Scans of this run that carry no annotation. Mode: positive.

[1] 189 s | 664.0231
LARGE (15-100%): 129.1012 152.0583 187.1427 201.1222 368.1255 505.1718 622.0294
SMALL (0-15%): 137.0839 173.1292 183.1524 242.1849 253.0899 258.0983 343.2299

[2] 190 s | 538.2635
LARGE (15-100%): 110.0707 120.0810 129.1024 136.0747 155.0819 169.0954 173.1293 181.0609 209.0554 227.0664 231.1228 235.1094 246.1549 456.2939

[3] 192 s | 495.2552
LARGE (15-100%): 110.0716 127.0857 141.0658 155.0810 166.0603 173.1279 185.0909 203.1005 207.1207 212.1381 235.1176 251.1508 361.1973 389.1978

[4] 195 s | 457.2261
LARGE (15-100%): 110.0725 120.0804 127.0863 129.1012 136.0751 155.0829 156.0774 175.1185 197.1290 201.1203 226.1208 269.1208 283.1398 407.2007

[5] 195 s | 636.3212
LARGE (15-100%): 110.0711 127.0865 129.1018 152.0546 155.0793 185.0899 203.1026 204.1048 226.1213 255.1432 265.1267 318.1331 340.1695 389.1940

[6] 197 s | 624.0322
LARGE (15-100%): 622.0292
SMALL (0-15%): 289.9421 331.9525 351.9571 393.9698 413.9771 415.9705 455.9861 475.9924 477.9886 540.0048 541.0071 558.0146 624.0323

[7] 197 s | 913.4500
LARGE (15-100%): 350.1833 913.4485
SMALL (0-15%): 156.0775 175.1199 204.0867 253.1285 350.2268 351.1823 396.2213 407.2009 507.2527 564.2686 565.2936 632.3191

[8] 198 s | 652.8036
LARGE (15-100%): 129.1019 147.1135 152.0601 213.0870 226.1165 227.1159 231.0994 258.1422 259.1533 344.1251 375.1683 415.1610 544.2103 554.2457

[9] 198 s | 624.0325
LARGE (15-100%): 622.0286
SMALL (0-15%): 289.9416 331.9538 393.9700 413.9748 415.9708 455.9857 457.9836 475.9929 477.9884 540.0040 541.0065 558.0148 624.0310

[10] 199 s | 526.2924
LARGE (15-100%): 129.1008 130.0859 147.1119 157.0595 187.1066 189.0865 197.1635 217.0811 226.1541 244.1654 245.1628 272.0804 290.0955 512.8047

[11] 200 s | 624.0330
LARGE (15-100%): 622.0287
SMALL (0-15%): 331.9518 351.9598 393.9697 413.9749 415.9718 455.9855 457.9800 475.9921 477.9883 540.0042 541.0059 558.0148 624.0320

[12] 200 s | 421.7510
LARGE (15-100%): 120.0800 129.1027 130.0853 136.0736 147.1115 171.0766 185.0914 189.0877 195.0784 197.1637 217.0805 244.1635
SMALL (0-15%): 213.0887 226.1515

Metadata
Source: Homo sapiens
Mass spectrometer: maXis
Material: gastrointestinal mucosal biopsy or stool
Method: aqueous extract, maXis
Project: Human dataset
